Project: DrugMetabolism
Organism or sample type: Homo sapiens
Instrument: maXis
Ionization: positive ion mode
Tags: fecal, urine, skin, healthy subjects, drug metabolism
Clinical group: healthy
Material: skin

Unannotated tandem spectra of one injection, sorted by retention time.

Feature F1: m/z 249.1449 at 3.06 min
140.9953: 0.05
148.0542: 0.05
163.1047: 0.05
171.0593: 0.07
178.0807: 0.07
191.1372: 0.06
193.0833: 0.07
197.0052: 0.04
202.0295: 0.07
203.0191: 0.08
204.1409: 0.05
205.1006: 0.08
218.1522: 0.08
222.1490: 0.06
224.0712: 0.06
225.0556: 0.04
230.1096: 0.05
231.1238: 0.07
233.1767: 0.04
239.1112: 0.06
249.1447: 1.00

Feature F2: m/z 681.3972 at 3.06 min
133.0820: 0.23
135.0755: 0.06
169.0804: 0.06
188.1031: 0.08
210.1134: 0.13
232.1314: 0.13
276.1559: 0.06
289.1550: 0.06
336.1866: 0.05
337.1048: 0.55
338.1087: 0.22
351.2110: 0.09
365.1359: 1.00
365.1924: 0.16
366.1364: 0.22
367.1662: 0.06
367.2193: 0.08
368.2154: 0.10
369.2280: 0.09
371.1096: 0.07
425.7754: 0.06
678.3783: 0.07

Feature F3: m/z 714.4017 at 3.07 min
79.0496: 0.06
81.0267: 0.09
133.0800: 0.16
144.0743: 0.09
175.0911: 0.06
177.1080: 0.12
199.1228: 0.07
263.1640: 0.06
299.1873: 0.07
365.1927: 0.09
369.2132: 0.09
371.1254: 0.09
423.2580: 0.07
442.2948: 0.06
659.3994: 0.08
660.3801: 0.07
667.1769: 0.06
703.9200: 0.07
711.3838: 0.12
711.9205: 0.29
712.4232: 0.29
714.4016: 1.00

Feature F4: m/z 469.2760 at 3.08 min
80.0462: 0.20
87.0357: 0.13
89.0535: 0.35
102.0616: 0.20
124.0738: 0.19
133.0795: 0.35
144.0734: 0.24
146.0927: 0.17
166.0844: 0.27
177.1089: 0.31
221.1357: 0.14
233.0789: 0.20
261.1048: 0.16
262.1198: 0.14
265.1465: 0.12
285.0242: 0.11
343.1125: 0.12
349.1827: 0.12
378.4519: 0.12
449.2584: 0.12
466.2312: 0.15
467.2578: 1.00

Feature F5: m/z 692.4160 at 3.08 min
102.0637: 0.35
131.0776: 0.61
133.0786: 0.41
161.0621: 0.50
188.0979: 0.33
249.1468: 0.43
269.1799: 0.39
337.1063: 0.46
339.1770: 0.34
343.1827: 0.37
349.1538: 1.00
351.1813: 0.50
365.2002: 0.36
377.1864: 0.75
379.2482: 0.35
381.1890: 0.45
435.2426: 0.64
503.8497: 0.40
533.3149: 0.36
689.3321: 0.39
689.8978: 0.33
690.3839: 0.35

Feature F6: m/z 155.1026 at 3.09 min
81.0618: 0.05
85.0202: 0.02
91.0460: 0.04
93.0644: 0.09
95.0437: 0.03
95.0798: 0.51
98.0635: 0.04
99.0465: 0.03
99.0725: 0.12
99.1367: 0.02
100.9868: 0.03
109.0980: 0.17
119.0787: 0.09
127.1087: 0.11
129.9804: 0.04
137.0916: 0.28
138.0958: 0.03
139.0707: 0.03
140.0525: 0.04
141.0587: 0.05
149.0569: 0.07
155.1021: 1.00

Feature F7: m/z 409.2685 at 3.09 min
95.0799: 0.11
115.0714: 0.11
153.0878: 0.19
215.1285: 0.23
219.1325: 0.13
219.1531: 0.11
223.0911: 0.13
237.1589: 1.00
238.1600: 0.17
251.1252: 0.22
257.0452: 0.15
259.1493: 0.13
287.1071: 0.13
293.1258: 0.15
305.1256: 0.12
310.1700: 0.11
380.2273: 0.12
389.1918: 0.24
407.1336: 0.15
407.1569: 0.17
407.2021: 1.00
407.2458: 0.29

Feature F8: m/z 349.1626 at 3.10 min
120.0788: 0.03
133.0913: 0.03
153.0833: 0.03
181.0539: 0.04
191.1390: 0.03
197.0149: 0.04
225.0865: 0.04
228.1181: 0.03
239.1149: 0.03
243.1228: 0.03
249.0587: 0.03
264.1512: 0.04
284.0736: 0.03
289.1396: 0.03
315.1932: 0.04
330.0317: 0.03
334.1672: 0.04
347.1395: 0.11
347.1758: 0.03
347.2098: 0.03
347.2686: 0.03
349.1630: 1.00

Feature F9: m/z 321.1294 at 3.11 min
81.0282: 0.05
102.9433: 0.04
127.0066: 0.06
145.0377: 0.06
149.0559: 0.05
153.0907: 0.07
163.1439: 0.05
175.0320: 0.05
229.0373: 0.04
236.0698: 0.06
243.0877: 0.04
262.0646: 0.05
277.1197: 0.04
292.1076: 0.05
301.1536: 0.04
303.1931: 0.06
304.1771: 0.06
318.1978: 0.05
319.1128: 0.10
319.1481: 0.10
319.1776: 0.09
321.1341: 1.00

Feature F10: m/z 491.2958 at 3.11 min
80.0490: 0.26
87.0384: 0.13
89.0539: 0.33
90.0569: 0.09
102.0617: 0.21
124.0750: 0.23
133.0818: 1.00
134.0873: 0.15
146.0882: 0.11
155.0949: 0.34
221.1380: 0.14
234.0829: 0.12
276.1560: 0.15
279.1186: 0.13
279.1544: 0.20
303.1218: 0.10
313.2182: 0.16
320.1850: 0.12
472.2863: 0.11
488.2506: 0.13
488.2835: 0.17
489.2730: 0.41

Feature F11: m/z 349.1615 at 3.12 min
97.0585: 0.04
135.0739: 0.06
139.1084: 0.04
149.0540: 0.12
164.1152: 0.05
174.0903: 0.04
181.1283: 0.04
211.1322: 0.04
221.1210: 0.05
241.2576: 0.06
263.1367: 0.09
272.1273: 0.04
275.1979: 0.05
289.1661: 0.06
295.1931: 0.05
329.2516: 0.05
331.1826: 0.06
339.6573: 0.04
347.1034: 0.06
347.1672: 0.09
347.1826: 0.09
349.1612: 1.00

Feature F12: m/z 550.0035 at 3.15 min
89.0534: 0.03
102.0605: 0.05
124.0763: 0.07
133.0817: 0.14
143.1049: 0.03
168.1043: 0.04
174.0682: 0.04
177.1096: 0.07
233.0737: 0.11
249.1458: 0.04
337.1031: 1.00
337.1582: 0.04
338.1061: 0.23
339.1148: 0.04
414.6604: 0.03
415.2528: 0.03
453.2179: 0.03
514.2925: 0.03
547.3074: 0.06
548.2137: 0.03
548.2889: 0.03
548.3311: 0.05

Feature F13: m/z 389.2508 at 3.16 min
83.0423: 0.03
97.0580: 0.02
108.0800: 0.03
151.1216: 0.02
157.0632: 0.02
161.0925: 0.03
173.0802: 0.03
189.1119: 0.02
195.1312: 0.02
228.0877: 0.02
241.1460: 0.03
288.0777: 0.02
291.1900: 0.03
317.1541: 0.02
331.0900: 0.02
364.1264: 0.02
371.1036: 0.02
371.1750: 0.03
373.2261: 0.02
379.7428: 0.02
387.1819: 0.03
389.2484: 1.00

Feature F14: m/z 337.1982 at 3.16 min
123.0743: 0.02
159.1115: 0.02
169.0205: 0.02
176.0695: 0.02
184.1430: 0.02
207.0529: 0.02
221.0676: 0.02
222.1648: 0.02
228.1254: 0.02
229.0881: 0.02
249.1771: 0.02
262.0963: 0.02
275.1585: 0.02
301.1768: 0.02
319.1800: 0.02
320.1834: 0.04
335.1822: 0.13
337.1972: 1.00

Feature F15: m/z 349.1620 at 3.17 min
83.0401: 0.01
121.0935: 0.01
133.0945: 0.02
135.0810: 0.01
179.0744: 0.01
187.1113: 0.01
215.0151: 0.01
221.1252: 0.01
230.1484: 0.01
233.0739: 0.01
259.1186: 0.01
284.0991: 0.01
307.1678: 0.01
311.2429: 0.01
330.2069: 0.01
333.2038: 0.01
338.1219: 0.01
347.0751: 0.01
347.1518: 0.02
347.1753: 0.04
347.2207: 0.01
349.1609: 1.00

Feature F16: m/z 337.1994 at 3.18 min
95.0469: 0.04
123.1089: 0.04
133.0965: 0.03
147.1116: 0.03
154.1239: 0.02
171.1093: 0.03
174.1006: 0.03
176.0671: 0.03
202.1107: 0.03
224.0929: 0.02
232.1390: 0.02
246.1184: 0.03
251.1791: 0.02
253.0259: 0.02
283.0805: 0.02
289.0879: 0.07
319.1919: 0.03
335.1407: 0.04
335.1790: 0.19
337.1981: 1.00

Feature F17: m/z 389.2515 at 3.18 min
127.0683: 0.04
141.0934: 0.04
149.0917: 0.06
167.1027: 0.04
181.0553: 0.04
184.1246: 0.04
215.1159: 0.04
245.0700: 0.04
268.0506: 0.04
269.1326: 0.04
270.1066: 0.04
280.1852: 0.04
287.0796: 0.04
310.9774: 0.04
343.2423: 0.04
343.6940: 0.04
373.2138: 0.04
387.1963: 0.09
387.2332: 0.04
387.2545: 0.04
387.6993: 0.04
389.2496: 1.00

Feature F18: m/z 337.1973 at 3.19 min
107.0785: 0.05
125.0871: 0.07
141.0488: 0.04
143.1055: 0.05
149.0541: 0.04
183.1005: 0.07
191.1029: 0.05
195.0753: 0.04
198.0331: 0.04
201.1177: 0.03
241.1209: 0.04
247.0838: 0.06
267.0729: 0.03
284.2002: 0.03
289.1358: 0.03
303.1655: 0.03
303.2061: 0.05
319.1733: 0.07
320.2204: 0.04
321.2036: 0.05
335.1793: 0.42
337.1970: 1.00

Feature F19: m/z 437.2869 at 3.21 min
133.0614: 0.04
154.1203: 0.04
163.0601: 0.05
170.0908: 0.04
213.1032: 0.06
239.1393: 0.06
245.0634: 0.06
249.1161: 0.05
249.1664: 0.05
263.0929: 0.05
263.1601: 0.05
264.0978: 0.05
270.1619: 0.06
307.1580: 0.05
335.1833: 0.06
345.1748: 0.05
352.2589: 0.04
357.1715: 0.05
417.2444: 0.04
418.2787: 0.06
435.2376: 1.00
437.2875: 0.86

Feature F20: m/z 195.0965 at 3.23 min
81.0626: 0.04
89.0505: 0.09
95.0413: 0.06
97.0593: 0.05
121.0256: 0.07
123.1093: 0.04
126.0621: 0.04
133.0452: 0.09
144.0839: 0.12
150.1303: 0.06
159.0993: 0.07
166.0046: 0.07
172.0718: 0.05
176.1140: 0.07
177.0694: 0.07
177.0905: 0.08
185.0561: 0.05
189.0385: 0.07
189.9656: 0.05
195.0969: 1.00

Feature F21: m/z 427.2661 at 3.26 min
143.0608: 0.01
149.0573: 0.02
151.1090: 0.02
164.0868: 0.02
195.1385: 0.03
196.1112: 0.02
255.1465: 0.02
261.1782: 0.01
275.1991: 0.02
285.0193: 0.02
287.0108: 0.02
333.1874: 0.02
335.2229: 0.02
348.7105: 0.01
355.1649: 0.01
367.2051: 0.02
412.2195: 0.02
413.1800: 0.02
415.7497: 0.02
425.2155: 0.06
425.2535: 0.11
427.2656: 1.00

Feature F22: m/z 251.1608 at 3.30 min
99.0736: 0.04
120.0819: 0.04
133.1013: 0.04
147.0407: 0.04
148.1123: 0.03
155.1134: 0.04
159.0066: 0.03
161.1107: 0.04
171.0866: 0.07
174.0879: 0.03
177.0079: 0.04
191.0814: 0.04
201.1096: 0.05
204.9238: 0.04
217.1165: 0.03
227.1248: 0.03
229.0320: 0.04
229.0919: 0.04
233.1851: 0.03
249.1892: 0.03
251.1608: 1.00

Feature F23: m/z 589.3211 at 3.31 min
177.1365: 0.06
193.1181: 0.07
198.1208: 0.05
221.1336: 0.13
233.0815: 0.05
261.1084: 0.09
283.1113: 0.11
337.1031: 0.16
349.1840: 0.08
349.2114: 0.09
350.2067: 0.07
351.1351: 0.05
365.1407: 0.06
381.2144: 0.06
407.0551: 0.07
429.7137: 0.05
433.7259: 0.06
439.9635: 0.06
586.3027: 0.09
586.3682: 0.06
587.2621: 0.10
589.3199: 1.00

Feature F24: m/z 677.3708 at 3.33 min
81.0275: 0.05
113.0724: 0.04
124.0752: 0.04
166.0884: 0.05
175.1119: 0.05
177.1111: 0.13
232.1044: 0.04
331.2020: 0.04
335.1815: 0.04
337.1047: 0.28
361.1604: 0.04
365.1358: 0.48
366.1363: 0.13
367.1693: 0.04
439.2416: 0.04
445.2668: 0.04
520.5825: 0.05
521.2909: 0.04
621.3607: 0.04
637.9731: 0.04
674.3106: 0.06
677.3720: 1.00

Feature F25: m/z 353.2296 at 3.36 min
99.0377: 0.01
99.1129: 0.01
139.0785: 0.01
141.0184: 0.01
150.0637: 0.01
151.0712: 0.01
153.1268: 0.01
163.1083: 0.01
163.1458: 0.01
229.1694: 0.01
233.1145: 0.01
235.0868: 0.01
235.1297: 0.01
257.1505: 0.01
274.1192: 0.01
333.1985: 0.01
334.2373: 0.01
335.1797: 0.01
335.2120: 0.01
351.1414: 0.02
351.2145: 0.12
353.2292: 1.00

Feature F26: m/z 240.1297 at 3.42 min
105.0280: 0.20
117.0861: 0.10
163.0719: 1.00
164.0749: 0.07

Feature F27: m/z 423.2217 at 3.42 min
163.0730: 0.08
180.9886: 0.05
197.0074: 0.05
219.0894: 0.09
225.0916: 0.09
234.0967: 0.04
245.1076: 0.12
258.1001: 1.00
267.1492: 0.04
286.1505: 0.13
287.1148: 0.06
294.1490: 0.04
295.0832: 0.11
295.1583: 0.09
302.1399: 0.10
303.1519: 0.06
304.0927: 0.06
304.1613: 0.61
387.2097: 0.06
399.1157: 0.06
400.1216: 0.06
421.2512: 0.14

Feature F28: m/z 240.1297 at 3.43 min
105.0281: 0.20
117.0857: 0.13
163.0718: 1.00
164.0752: 0.08

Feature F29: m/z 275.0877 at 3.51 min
109.0249: 0.06
115.0461: 0.07
133.0935: 0.09
139.1077: 0.07
147.0756: 0.06
175.1099: 0.08
177.1269: 0.09
185.0703: 0.07
192.0188: 0.09
210.0974: 0.09
213.9308: 0.09
215.0608: 0.06
217.1554: 0.08
228.9642: 0.06
228.9798: 0.06
231.1988: 0.09
235.9411: 0.07
237.1919: 0.06
247.1667: 0.05
251.8283: 0.09
259.2379: 0.07
275.0884: 1.00

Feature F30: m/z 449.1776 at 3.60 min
105.0276: 0.02
133.0629: 0.06
137.1378: 0.02
177.1111: 0.02
189.0897: 0.02
241.1386: 0.03
249.1488: 0.02
251.1631: 0.02
259.1578: 0.03
276.1967: 0.03
290.1598: 0.03
333.1693: 0.03
349.1907: 0.02
349.2536: 0.02
386.1754: 0.02
400.2726: 0.02
431.2501: 0.02
446.2485: 0.02
447.0866: 0.02
447.2348: 0.06
447.2738: 0.09
449.1784: 1.00

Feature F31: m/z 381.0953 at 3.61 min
121.0962: 0.02
149.0182: 0.02
153.0874: 0.02
161.1300: 0.02
201.1638: 0.02
233.0769: 0.40
234.0773: 0.03
235.0805: 0.02
240.0267: 0.02
240.1829: 0.02
244.0125: 0.02
252.0910: 0.03
287.1700: 0.02
325.1244: 0.03
333.6693: 0.02
334.0515: 0.02
345.2440: 0.04
355.1925: 0.02
363.2150: 0.03
367.1768: 0.03
379.2080: 0.11
381.0933: 1.00

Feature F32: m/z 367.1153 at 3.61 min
99.0426: 0.03
137.0930: 0.03
143.0996: 0.03
153.9939: 0.03
161.0921: 0.04
162.9748: 0.05
180.9859: 0.14
187.0627: 0.03
191.1072: 0.03
203.0598: 0.03
211.1734: 0.04
224.1245: 0.04
226.0803: 0.03
249.1237: 0.04
255.0603: 0.03
313.2460: 0.03
331.1687: 0.03
348.2275: 0.03
365.1344: 1.00
365.1867: 0.14
365.2165: 0.07
367.1176: 0.09

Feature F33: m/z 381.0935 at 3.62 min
133.0978: 0.05
137.0908: 0.04
147.1085: 0.06
182.0777: 0.06
207.1207: 0.04
207.1418: 0.03
210.0533: 0.03
233.0788: 0.23
234.0709: 0.04
241.1213: 0.04
261.0800: 0.03
262.1364: 0.03
269.1197: 0.03
317.2029: 0.04
329.1451: 0.03
335.2128: 0.10
352.1732: 0.04
365.1719: 0.03
379.1824: 0.04
379.2145: 0.07
379.2447: 0.07
381.0947: 1.00

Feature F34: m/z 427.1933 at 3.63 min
97.0564: 0.10
109.0578: 0.08
125.0916: 0.11
127.0705: 0.09
149.0559: 1.00
153.0841: 0.08
159.0629: 0.18
163.0717: 0.24
166.0825: 0.09
177.1255: 0.08
181.1170: 0.08
201.1620: 0.08
211.0949: 0.14
247.1374: 0.09
261.1160: 0.10
267.2025: 0.09
293.1004: 0.20
337.2238: 0.08
338.2000: 0.09
351.1418: 0.11
425.1289: 0.15
425.2509: 0.39

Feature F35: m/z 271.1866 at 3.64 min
111.1114: 0.05
112.9889: 0.05
133.0242: 0.03
133.0650: 0.06
133.0950: 0.03
137.1248: 0.04
139.0750: 0.03
145.0936: 0.03
149.0731: 0.03
149.1351: 0.03
176.0800: 0.06
177.0921: 0.04
177.1496: 0.06
193.1532: 0.04
195.1346: 0.13
216.1768: 0.04
227.1277: 0.05
234.1957: 0.06
251.2001: 0.10
252.2132: 0.07
255.1523: 0.05
271.1886: 1.00

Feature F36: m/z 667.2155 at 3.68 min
335.1887: 0.02
337.1031: 0.38
337.1583: 0.02
337.1977: 0.03
338.1078: 0.08
339.1107: 0.02
351.1799: 0.03
352.1856: 0.02
353.0987: 1.00
353.2273: 0.05
354.1000: 0.14
355.1018: 0.03
665.2968: 0.03
665.3875: 0.06
665.4427: 0.08

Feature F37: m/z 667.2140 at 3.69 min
183.1138: 0.03
306.1107: 0.03
336.2285: 0.04
337.1053: 0.40
337.1981: 0.06
338.1059: 0.15
349.1938: 0.04
351.2187: 0.09
353.0985: 1.00
353.1449: 0.05
353.2307: 0.10
354.1043: 0.31
355.1025: 0.04
367.1526: 0.03
391.2452: 0.03
553.2622: 0.04
609.2462: 0.04
610.2547: 0.04
664.4017: 0.03
665.3580: 0.08
665.3941: 0.10
665.4424: 0.35

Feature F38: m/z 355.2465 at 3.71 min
81.0645: 0.11
99.0717: 0.12
123.1126: 0.12
125.0553: 0.12
133.1004: 0.10
149.0583: 0.20
173.1159: 0.12
177.1223: 0.10
187.1613: 0.10
204.0928: 0.12
209.1282: 0.14
219.1364: 0.15
275.1627: 0.12
277.2129: 0.19
318.2307: 0.10
321.1269: 0.12
335.1838: 0.10
353.0972: 0.90
353.1534: 1.00
353.1944: 0.33
353.2259: 0.58
355.2445: 0.45

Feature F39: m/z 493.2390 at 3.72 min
164.9046: 0.04
165.0920: 0.05
173.0910: 0.05
209.1329: 0.04
234.0901: 0.04
243.1395: 0.04
251.1194: 0.06
261.1104: 0.04
267.0576: 0.05
291.2093: 0.04
303.1373: 0.04
305.1538: 0.05
326.1673: 0.06
381.2164: 0.05
433.2598: 0.05
449.5502: 0.05
455.3118: 0.04
490.3208: 0.08
491.1635: 0.05
491.2608: 0.24
491.3043: 0.34
493.2410: 1.00

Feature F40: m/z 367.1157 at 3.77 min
122.1540: 0.03
167.0643: 0.04
182.1137: 0.04
187.1124: 0.04
198.0824: 0.03
198.1920: 0.04
214.1436: 0.04
257.1850: 0.04
267.1171: 0.04
275.1613: 0.03
277.2237: 0.05
292.0985: 0.03
297.0610: 0.03
338.2323: 0.03
341.1608: 0.05
349.1083: 0.04
349.2010: 0.05
351.2184: 0.04
365.1326: 1.00
365.1965: 0.08
365.2847: 0.05
367.1140: 0.59

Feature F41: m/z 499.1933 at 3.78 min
143.1044: 0.11
161.1048: 0.09
182.0906: 0.09
189.1629: 0.11
227.1258: 0.13
261.1085: 0.17
265.1651: 0.09
289.1813: 0.11
290.1291: 0.09
321.1629: 0.11
332.2161: 0.09
357.1631: 0.09
371.2106: 0.14
443.2863: 0.26
445.3290: 0.12
462.2115: 0.09
479.3134: 0.13
496.2683: 0.09
496.3250: 0.13
497.2710: 0.23
497.3028: 0.27
499.1942: 1.00

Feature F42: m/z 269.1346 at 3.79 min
81.0655: 0.04
99.0749: 0.04
109.0968: 0.03
110.0953: 0.03
127.0703: 0.05
153.0906: 0.03
171.0997: 0.03
172.9703: 0.03
195.0094: 0.03
195.0574: 0.03
201.1497: 0.03
207.1702: 0.03
209.0704: 0.03
211.2086: 0.03
234.1910: 0.03
236.0873: 0.03
240.0798: 0.04
250.1015: 0.03
251.1972: 0.04
259.1372: 0.03
267.1555: 0.11
269.1360: 1.00

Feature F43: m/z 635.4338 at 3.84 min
133.0796: 0.04
227.1275: 0.04
316.2811: 0.04
317.2873: 0.04
319.1831: 0.05
319.2222: 0.08
321.2031: 0.11
325.1985: 0.04
336.2135: 0.04
337.1144: 0.05
351.1842: 0.04
365.1367: 0.05
415.2289: 0.05
462.3254: 0.22
463.3254: 0.04
573.3106: 0.04
597.3229: 0.05
632.3754: 0.05
633.2582: 0.04
633.3641: 0.10
633.4074: 0.18
635.4323: 1.00

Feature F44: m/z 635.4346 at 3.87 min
149.0614: 0.04
155.0996: 0.03
227.1282: 0.03
265.1570: 0.03
320.1935: 0.03
321.2040: 0.15
322.2082: 0.03
337.1030: 0.12
337.2563: 0.03
389.1674: 0.10
394.1935: 0.03
411.2097: 0.03
460.3060: 0.05
462.3240: 0.07
464.6843: 0.03
576.2316: 0.04
593.2476: 0.04
632.4172: 0.04
633.2832: 0.03
633.3642: 0.12
633.4138: 0.14
635.4333: 1.00

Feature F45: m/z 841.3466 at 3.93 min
219.1197: 0.01
279.1778: 0.01
335.2173: 0.01
339.1973: 0.01
340.1956: 0.01
421.2038: 0.01
481.2201: 0.01
527.3004: 0.01
541.2227: 0.01
661.2886: 0.01
721.3041: 0.05
722.3043: 0.01
781.3258: 0.12
782.3244: 0.05
783.3320: 0.02
784.3354: 0.01
837.4942: 0.01
838.3864: 0.01
839.3250: 0.01
839.4559: 0.01
839.5391: 0.02
841.3464: 1.00

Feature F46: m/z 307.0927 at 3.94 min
83.0768: 0.04
119.0452: 0.04
133.0934: 0.05
141.0869: 0.05
147.0696: 0.05
147.1111: 0.04
163.0066: 0.04
171.0983: 0.04
180.9623: 0.04
201.1572: 0.04
202.0021: 0.04
221.1594: 0.06
223.1327: 0.04
229.1369: 0.04
245.0659: 0.07
264.1949: 0.04
275.0498: 0.04
290.1843: 0.05
291.1962: 0.08
305.1365: 0.11
305.1757: 0.05
307.0928: 1.00

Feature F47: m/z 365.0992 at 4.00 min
99.0313: 0.03
113.0944: 0.03
125.0551: 0.04
139.1096: 0.03
140.1064: 0.04
153.0905: 0.04
161.0883: 0.04
161.1209: 0.04
162.9751: 0.07
180.9864: 0.25
192.0833: 0.04
198.9974: 0.10
211.0913: 0.05
237.0481: 0.14
241.1398: 0.12
243.0956: 0.07
255.0585: 0.19
263.1630: 0.04
271.0603: 0.04
363.1678: 0.04
363.2177: 0.18
365.1016: 1.00

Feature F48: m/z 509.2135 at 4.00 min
137.1240: 0.06
143.1048: 0.10
163.0734: 0.06
173.1083: 0.07
188.1012: 0.05
197.0812: 0.06
207.0665: 0.05
267.1479: 0.06
317.2063: 0.06
371.1656: 0.07
379.8708: 0.08
381.2362: 0.05
439.3250: 0.06
493.3161: 0.06
493.3809: 0.05
506.2797: 0.09
506.3014: 0.10
506.3572: 0.10
507.2428: 0.07
507.2877: 0.16
507.3215: 0.23
509.2142: 1.00

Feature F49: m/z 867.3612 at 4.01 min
316.2855: 0.01
365.2119: 0.03
387.7140: 0.01
437.1920: 0.02
447.2746: 0.01
448.2068: 0.01
452.2365: 0.01
453.1648: 0.02
507.2400: 0.01
533.3141: 0.01
567.2383: 0.01
627.2893: 0.01
687.2881: 0.02
747.3225: 0.04
748.3251: 0.01
786.3713: 0.01
807.3427: 0.09
807.4244: 0.01
808.3426: 0.06
809.3372: 0.01
865.5495: 0.02
867.3615: 1.00

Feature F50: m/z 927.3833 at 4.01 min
119.0792: 0.01
257.0683: 0.01
297.2663: 0.01
425.2343: 0.01
437.1898: 0.01
485.2532: 0.01
507.2921: 0.01
509.2149: 0.02
510.2334: 0.01
561.3447: 0.01
567.2503: 0.01
687.2878: 0.01
807.3323: 0.04
808.3496: 0.01
867.3625: 0.12
868.3656: 0.04
869.3610: 0.02
924.5036: 0.01
924.5822: 0.01
925.3177: 0.01
925.3813: 0.01
927.3833: 1.00

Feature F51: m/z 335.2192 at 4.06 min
333.2085: 0.01
335.2187: 1.00

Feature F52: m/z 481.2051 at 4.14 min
89.0541: 0.11
135.1122: 0.12
159.1166: 0.09
163.0711: 0.15
181.0880: 0.15
191.0753: 0.08
195.0606: 0.09
207.0666: 0.09
209.1175: 0.14
239.1465: 0.08
241.1071: 0.08
250.1995: 0.09
310.2416: 0.12
361.1604: 0.09
364.1103: 0.13
421.1800: 0.21
453.0376: 0.08
461.2914: 0.08
463.3559: 0.08
478.3017: 0.09
479.2603: 0.14
481.2029: 1.00

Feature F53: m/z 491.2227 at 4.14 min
105.0290: 0.03
111.0759: 0.02
149.0535: 0.09
157.0987: 0.02
160.9859: 0.03
247.1385: 0.03
263.0943: 0.03
267.0542: 0.03
271.1094: 0.03
333.1518: 0.04
334.0949: 1.00
335.0992: 0.17
371.0831: 0.07
389.0900: 0.03
475.1121: 0.09
476.1089: 0.03
488.3058: 0.04
489.2845: 0.04
489.3373: 0.03
491.2236: 0.43

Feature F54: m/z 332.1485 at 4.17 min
105.0284: 0.05
149.0562: 1.00
150.0593: 0.10

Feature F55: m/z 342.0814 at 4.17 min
105.0276: 0.71
106.0319: 0.06
149.0563: 1.00
150.0585: 0.11
163.0718: 0.19
164.0799: 0.02
182.9737: 0.05
212.9858: 0.06
220.9886: 0.04
238.9990: 0.21
240.0000: 0.02
257.0075: 0.03
265.0164: 0.15
266.0043: 0.03
267.0149: 0.03
281.0296: 0.05
282.0285: 0.03
283.0253: 0.88
284.0285: 0.16
285.0316: 0.06
340.1094: 0.08
342.0810: 0.23

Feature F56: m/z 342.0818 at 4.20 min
105.0285: 0.84
106.0320: 0.08
135.1122: 0.05
149.0356: 0.10
149.0565: 0.97
150.0585: 0.11
163.0725: 0.50
164.0725: 0.07
182.9727: 0.11
212.9868: 0.08
220.9870: 0.11
238.9971: 0.25
263.0150: 0.05
265.0132: 0.12
281.0277: 0.12
283.0250: 1.00
284.0258: 0.19
285.0230: 0.06
315.1621: 0.05
340.1119: 0.14
340.2509: 0.08
342.0852: 0.09

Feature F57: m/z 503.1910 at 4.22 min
99.0368: 0.03
105.0280: 0.04
149.0555: 1.00
150.0592: 0.12
193.0829: 0.20
194.0860: 0.03
293.1015: 0.08
294.1005: 0.03
337.1273: 0.08
501.2932: 0.03
501.3374: 0.05

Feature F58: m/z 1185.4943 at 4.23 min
184.1190: 0.01
378.2229: 0.01
523.3528: 0.01
765.3502: 0.01
825.3789: 0.01
885.3708: 0.01
901.4723: 0.01
945.4109: 0.01
954.9062: 0.01
988.1583: 0.01
1005.4435: 0.01
1006.4390: 0.01
1065.4546: 0.01
1066.4817: 0.01
1067.4695: 0.01
1125.4059: 0.02
1125.4779: 0.05
1126.4894: 0.03
1127.4681: 0.01
1172.9911: 0.01
1183.4761: 0.01
1185.4941: 1.00

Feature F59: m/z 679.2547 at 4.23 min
177.1043: 0.04
259.0675: 0.02
337.1038: 0.58
337.2303: 0.05
338.1081: 0.14
339.2428: 0.04
353.1701: 0.04
361.1964: 0.03
361.2338: 0.03
363.1240: 0.05
363.2032: 0.02
365.1358: 1.00
365.2287: 0.14
365.2620: 0.03
366.1409: 0.25
366.2319: 0.04
367.1411: 0.05
367.2154: 0.04
367.2421: 0.04
667.3091: 0.03
677.3876: 0.04
677.4469: 0.16

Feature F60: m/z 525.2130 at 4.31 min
99.0713: 0.02
133.0832: 0.03
135.0742: 0.03
149.0566: 0.02
217.1535: 0.02
227.1352: 0.02
228.1043: 0.03
261.1083: 0.07
271.1223: 0.02
281.1337: 0.03
305.1187: 0.02
317.7057: 0.02
321.1776: 0.03
403.1677: 0.04
409.1260: 0.07
438.2512: 0.02
489.3823: 0.03
507.7706: 0.02
523.1500: 0.02
523.2184: 0.03
523.3237: 0.10
525.2098: 1.00

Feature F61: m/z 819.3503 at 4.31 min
365.1949: 0.03
393.1952: 0.03
459.2280: 0.03
461.2255: 0.05
496.2652: 0.03
505.3615: 0.03
506.3153: 0.03
507.3332: 0.03
558.2139: 0.03
571.2387: 0.03
699.3195: 0.06
759.3342: 0.16
760.3354: 0.06
760.3823: 0.03
815.3839: 0.04
815.4257: 0.04
815.5054: 0.05
815.8246: 0.03
816.5214: 0.04
817.4391: 0.04
817.5208: 0.04
819.3531: 1.00

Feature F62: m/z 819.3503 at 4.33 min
140.0381: 0.04
183.1148: 0.05
265.0965: 0.04
401.1942: 0.04
459.2198: 0.04
479.3284: 0.04
503.2744: 0.04
505.3105: 0.11
506.3204: 0.04
508.3287: 0.04
509.3040: 0.06
519.2479: 0.04
624.3527: 0.04
639.2924: 0.07
699.3202: 0.04
759.3326: 0.18
760.3215: 0.09
815.5059: 0.06
815.9819: 0.04
816.4930: 0.10
817.5251: 0.07
819.3519: 1.00

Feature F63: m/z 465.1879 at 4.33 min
139.1054: 0.09
180.1086: 0.07
199.0614: 0.07
211.0701: 0.12
237.1423: 0.07
263.2039: 0.08
266.1836: 0.09
275.1638: 0.09
277.1434: 0.07
298.1536: 0.07
305.1761: 0.07
344.0688: 0.09
413.2357: 0.07
414.2342: 0.07
419.3205: 0.07
447.3124: 0.10
462.2281: 0.13
462.2749: 0.08
463.2300: 0.15
463.2673: 0.22
463.2983: 0.24
465.1868: 1.00
